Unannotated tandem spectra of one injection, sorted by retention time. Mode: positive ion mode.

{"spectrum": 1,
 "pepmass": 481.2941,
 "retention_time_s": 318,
 "mz": [95.080,125.085,147.073,183.178,205.183,275.215,314.268,321.114,329.180,347.298,361.276,391.352,413.270,423.383,445.374,460.309,461.260,461.300,464.404,466.776,479.269,479.397],
 "intensity": [58,63,51,42,32,68,39,33,42,28,35,37,35,35,32,40,39,51,33,51,100,30]}

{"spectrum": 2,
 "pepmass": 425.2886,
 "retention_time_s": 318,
 "mz": [137.132,149.132,159.152,170.117,179.983,198.109,198.993,233.015,293.101,311.122,311.198,365.338,366.182,367.273,368.245,371.261,377.217,385.235,391.234,408.386,409.390,422.977,423.269,425.289],
 "intensity": [4,6,4,6,6,5,5,3,4,5,4,3,4,4,4,4,5,7,5,6,5,5,3,100]}

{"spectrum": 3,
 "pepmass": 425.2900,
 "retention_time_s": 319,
 "mz": [160.983,167.072,184.130,233.154,279.967,334.319,344.926,370.249,379.327,385.236,399.307,409.428,423.252,425.288],
 "intensity": [3,3,3,2,4,5,3,5,5,4,3,3,7,100]}

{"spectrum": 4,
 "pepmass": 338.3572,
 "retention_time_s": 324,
 "mz": [86.100,111.112,121.101,128.113,135.116,137.127,156.132,163.150,184.167,218.867,219.205,221.228,223.952,237.236,240.227,249.258,251.245,256.260,264.283,303.303,321.306,321.341,322.315,322.344,336.111],
 "intensity": [19,27,29,24,38,60,29,25,26,27,27,21,22,35,22,33,21,64,18,100,61,25,27,42,52]}

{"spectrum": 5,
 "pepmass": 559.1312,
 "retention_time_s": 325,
 "mz": [209.007,211.028,214.180,223.028,223.065,225.039,227.042,229.022,247.170,259.172,299.061,301.062,315.300,355.066,357.071,358.076,365.419,371.103,371.154,372.100,373.099,374.102,439.349,441.320,515.396,556.722,557.457,559.133],
 "intensity": [3,3,3,3,5,3,3,3,3,4,4,3,3,4,5,3,4,4,4,12,6,4,3,4,3,3,6,100]}

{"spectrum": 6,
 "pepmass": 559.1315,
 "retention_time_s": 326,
 "mz": [198.954,223.064,224.060,225.058,226.062,227.040,287.027,297.083,298.089,299.066,299.093,300.084,301.050,305.012,355.071,356.069,357.071,358.085,371.110,372.107,372.307,373.105,374.102,375.076,375.105,426.788,557.416,559.132],
 "intensity": [1,2,1,3,1,1,1,1,1,3,1,1,1,1,2,1,5,1,3,1,1,5,3,1,1,1,2,100]}

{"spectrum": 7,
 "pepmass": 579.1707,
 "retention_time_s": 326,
 "mz": [149.043,167.053,168.052,225.040,239.095,281.053,282.057,283.028,299.062,300.063,301.057,302.073,344.976,355.064,359.027,415.037,416.036,433.048,503.107,504.107,505.113,506.113,519.135,520.137,521.127],
 "intensity": [17,30,4,7,13,15,5,7,100,19,19,5,8,5,16,25,6,4,35,14,14,4,13,8,5]}

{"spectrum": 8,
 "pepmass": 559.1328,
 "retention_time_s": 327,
 "mz": [85.099,101.068,167.059,223.060,224.064,225.064,227.064,235.135,300.017,300.062,301.063,305.017,355.072,356.073,357.066,358.080,360.067,371.097,372.098,373.097,375.100,389.092,417.320,495.090,497.175,557.403,557.461,559.132],
 "intensity": [1,1,1,4,2,3,2,1,1,2,4,1,2,1,4,2,1,2,3,4,1,3,1,1,1,2,2,100]}

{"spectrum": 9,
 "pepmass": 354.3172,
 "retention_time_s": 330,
 "mz": [93.034,95.011,117.073,131.086,135.082,147.082,257.225,273.220,295.290,311.283,313.293,314.295,331.302,332.303,333.303,349.314,352.354,354.320],
 "intensity": [6,8,17,6,7,5,4,5,10,4,46,8,100,33,7,25,5,63]}

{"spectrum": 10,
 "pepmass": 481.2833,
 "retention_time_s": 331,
 "mz": [173.142,184.120,213.128,246.162,353.247,370.316,419.238,421.334,441.297,448.359,450.026,463.381,463.437,479.354,481.287],
 "intensity": [7,8,8,6,5,7,6,10,6,6,7,8,7,7,100]}

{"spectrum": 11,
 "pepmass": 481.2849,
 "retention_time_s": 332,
 "mz": [200.200,200.972,203.177,205.114,233.196,243.129,253.136,255.066,265.127,267.266,307.295,339.300,341.176,346.322,351.129,381.322,406.203,419.202,426.300,435.103,437.245,441.300,443.414,459.354,463.865,479.323,479.440,481.287],
 "intensity": [6,4,7,5,4,5,5,5,5,5,5,8,8,4,5,6,5,4,6,5,5,8,5,4,4,10,6,100]}

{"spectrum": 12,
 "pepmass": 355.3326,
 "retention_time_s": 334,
 "mz": [77.000,83.084,93.034,95.013,107.048,112.059,113.072,117.071,131.086,132.090,145.103,148.121,149.079,225.210,233.980,293.255,295.283,296.283,313.296,314.293,331.305,332.310,333.304,334.060,334.319,349.314,350.316,353.363],
 "intensity": [19,5,5,14,5,6,5,11,13,7,16,6,8,6,6,6,13,9,24,10,100,17,7,6,6,13,8,6]}

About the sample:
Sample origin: Homo sapiens
Mass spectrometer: maXis
Run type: standard
Study: DrugMetabolism
